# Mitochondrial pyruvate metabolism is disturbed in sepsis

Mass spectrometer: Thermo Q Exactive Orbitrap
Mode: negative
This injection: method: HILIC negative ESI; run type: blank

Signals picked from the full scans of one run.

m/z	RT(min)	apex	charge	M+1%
147.030	18.13	1.2e6	-	-
134.025	18.15	4.2e5	-	-
119.025	18.15	3.1e5	-	-
130.944	18.17	1.1e7	-	-
243.123	18.17	3.8e5	-	-
243.171	18.29	4.4e5	-	-
137.024	18.33	1.4e6	-	-
195.150	18.33	5.8e5	-	-
147.030	18.38	1.3e6	-	-
130.944	18.49	1.2e7	-	-
228.087	18.49	5.7e5	-	-
219.087	18.50	4.3e5	-	-
147.030	18.52	1.4e6	-	-
353.160	18.58	3.3e5	-	-
130.944	18.62	1.1e7	-	-
230.139	18.62	7.1e5	-	-
154.051	18.65	1.2e6	-	-
147.030	18.70	1.4e6	-	-
99.006	18.71	5.1e5	-	-
130.944	18.72	1.2e7	-	-
231.087	18.72	9.8e5	-	-
181.009	18.72	5.0e5	-	-
116.929	18.76	1.3e7	-	-
186.113	18.80	4.4e6	1	9
147.030	18.80	1.5e6	-	-
203.092	18.80	4.1e5	-	-
282.170	18.81	3.6e5	-	-
212.092	18.91	1.2e6	1	12
169.012	18.91	3.3e5	-	-
353.160	18.96	3.4e5	-	-
131.046	18.98	4.9e5	-	-
225.160	18.99	4.8e5	-	-
147.030	19.00	1.4e6	-	-
141.019	19.02	5.1e5	-	-
296.185	19.07	6.9e5	-	-
178.087	19.11	1.4e6	-	-
130.944	19.13	1.2e7	-	-
273.181	19.17	3.7e5	-	-
130.944	19.26	1.2e7	1	1
147.030	19.26	1.5e6	-	-
